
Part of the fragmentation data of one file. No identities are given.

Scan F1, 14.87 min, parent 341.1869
341.187; 1000

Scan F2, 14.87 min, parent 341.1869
106.070; 230 / 118.065; 310 / 138.049; 259 / 166.059; 237 / 167.072; 457 / 180.099; 421 / 205.084; 960 / 206.097; 268 / 219.098; 288 / 220.110; 1000 / 221.111; 506 / 222.126; 342 / 223.127; 237 / 250.114; 322 / 260.093; 293 / 280.134; 364 / 316.169; 255 / 323.175; 274

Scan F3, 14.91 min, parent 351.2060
339.205; 42 / 340.207; 11 / 343.199; 7 / 351.205; 1000

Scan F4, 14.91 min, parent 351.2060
120.082; 70 / 134.097; 63 / 135.100; 60 / 144.078; 163 / 146.097; 119 / 148.111; 109 / 194.104; 73 / 208.106; 73 / 235.129; 53 / 237.138; 86 / 248.140; 118 / 249.144; 64 / 263.151; 90 / 265.170; 241 / 291.161; 116 / 319.179; 1000 / 320.182; 250 / 351.205; 342

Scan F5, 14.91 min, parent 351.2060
145.082; 120 / 160.069; 87 / 185.068; 163 / 194.098; 102 / 218.097; 103 / 221.122; 80 / 222.111; 80 / 230.115; 88 / 236.135; 93 / 237.138; 117 / 242.128; 87 / 265.163; 267 / 280.085; 114 / 296.131; 108 / 319.177; 1000 / 320.175; 301 / 323.141; 88 / 351.205; 170

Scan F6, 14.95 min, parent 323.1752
323.175; 1000

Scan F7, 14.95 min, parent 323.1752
120.079; 420 / 144.079; 611 / 155.068; 413 / 170.057; 503 / 170.092; 684 / 180.094; 745 / 218.092; 610 / 219.101; 501 / 221.115; 452 / 232.111; 578 / 233.114; 450 / 234.127; 1000 / 235.128; 713 / 263.154; 574 / 292.132; 603 / 294.144; 457 / 295.148; 602 / 323.172; 717

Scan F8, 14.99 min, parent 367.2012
365.191; 9 / 367.201; 1000

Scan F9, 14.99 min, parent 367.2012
144.083; 301 / 168.079; 530 / 204.076; 250 / 206.092; 280 / 207.105; 250 / 218.097; 287 / 234.119; 607 / 246.092; 490 / 262.122; 292 / 266.115; 562 / 281.131; 378 / 290.149; 251 / 291.145; 345 / 294.150; 263 / 306.144; 270 / 322.142; 240 / 340.150; 218 / 367.201; 1000

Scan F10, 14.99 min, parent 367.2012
122.093; 29 / 144.076; 60 / 188.069; 36 / 202.084; 73 / 207.105; 33 / 208.095; 35 / 209.106; 37 / 248.103; 30 / 267.106; 65 / 279.147; 40 / 280.118; 39 / 281.124; 36 / 282.130; 223 / 283.138; 30 / 306.146; 29 / 311.172; 90 / 349.192; 37 / 367.200; 1000

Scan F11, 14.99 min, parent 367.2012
160.111; 316 / 179.067; 396 / 182.056; 358 / 206.098; 252 / 220.111; 265 / 224.129; 265 / 232.104; 421 / 234.125; 416 / 239.148; 252 / 246.078; 233 / 246.123; 458 / 262.119; 296 / 266.113; 378 / 279.151; 443 / 309.156; 307 / 309.193; 314 / 322.147; 427 / 367.197; 1000

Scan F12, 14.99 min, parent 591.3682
591.368; 1000
